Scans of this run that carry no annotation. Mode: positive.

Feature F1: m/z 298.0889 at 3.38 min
strong (>30%): 298.0886
medium (5-30%): 84.9585 91.0567 232.1505 238.7595 284.0293

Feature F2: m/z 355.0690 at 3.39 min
strong (>30%): 73.0462 91.0567 286.0089
medium (5-30%): 61.0100 72.0803 74.0457 74.0499 92.0561 268.9779 269.9778 285.0083 311.2943
weak (<5%): 57.0694 90.0906 96.0070 237.0636 267.9994 304.0180

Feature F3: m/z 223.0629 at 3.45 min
strong (>30%): 56.9643 101.9490 119.9595 210.0107
medium (5-30%): 73.0462 84.9590 91.0566 115.0056 133.0159 137.9699 166.9450 179.0213 180.9599 209.0107

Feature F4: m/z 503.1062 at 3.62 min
strong (>30%): 91.0569 149.0442 167.0547 299.0603 344.9749
medium (5-30%): 73.0464 239.0939 281.0502 283.0299 359.0272 415.0349
weak (<5%): 221.0838 299.1170 326.9651

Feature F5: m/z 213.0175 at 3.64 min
strong (>30%): 84.9590
medium (5-30%): 55.0539 56.9644 85.9909 102.9695 166.9447 185.0255 203.0330
weak (<5%): 57.0694 67.0538 69.0693 70.0646 93.0694 97.1007 110.9858 117.0692 120.9802 129.0692 143.0847 157.1006 171.1155 184.9556

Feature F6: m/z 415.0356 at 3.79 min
strong (>30%): 73.0461 91.0566 344.9751
medium (5-30%): 313.2036 326.9663 331.2141 415.0352
weak (<5%): 61.0101 75.0253 107.9658 153.1451 167.0544 295.1927 344.9261 345.0240

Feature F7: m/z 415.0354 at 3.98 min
strong (>30%): 73.0461 91.0565 344.9752
medium (5-30%): 313.2035 326.9656 415.0358
weak (<5%): 75.0255 107.9659 295.1935 331.2147 344.9257 345.0242

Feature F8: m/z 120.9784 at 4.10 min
strong (>30%): 56.9644 84.9591
medium (5-30%): 70.9797 88.9899 102.9696 107.0002
weak (<5%): 60.9573 65.0381 79.0536 88.9520 91.0536 93.0692 95.0485 120.9801

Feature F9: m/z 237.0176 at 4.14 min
strong (>30%): 84.9591
medium (5-30%): 56.9644 73.0462 91.0567 102.9696 107.0515 223.0628 227.0331
weak (<5%): 55.0539 57.0695 67.0537 69.0694 81.0693 83.0849 93.0692 95.0849 120.9802 121.1003 209.0220

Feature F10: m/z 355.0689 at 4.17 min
strong (>30%): 73.0462 91.0567 286.0091
medium (5-30%): 72.0802 74.0458 74.0498 92.0562 269.9779 285.0090 311.2929
weak (<5%): 57.0695 61.0100 75.0257 90.0909 107.9659 118.9163 191.1756 211.8473 267.9980 268.9787 304.0209 337.1477

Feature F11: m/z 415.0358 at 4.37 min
strong (>30%): 73.0461 91.0566 344.9753
medium (5-30%): 313.2035 326.9656 331.2151 415.0350
weak (<5%): 61.0099 93.0359 295.1939

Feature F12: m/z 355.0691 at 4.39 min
strong (>30%): 73.0462 91.0567 286.0094
medium (5-30%): 72.0801 74.0457 92.0562 269.9774 285.0087 311.2939
weak (<5%): 57.0695 61.0100 62.9689 69.9233 74.0498 90.0908 267.9988 268.9777

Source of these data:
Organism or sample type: Homo sapiens
Mass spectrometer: Orbitrap Fusion Lumos
Preparation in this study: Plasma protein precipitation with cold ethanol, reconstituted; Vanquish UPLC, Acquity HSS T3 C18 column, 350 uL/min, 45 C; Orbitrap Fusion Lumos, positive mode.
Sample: extract: cold ethanol protein precipitation; method: C18 HSS T3, positive mode; material: plasma (NIST SRM 1950)
Project: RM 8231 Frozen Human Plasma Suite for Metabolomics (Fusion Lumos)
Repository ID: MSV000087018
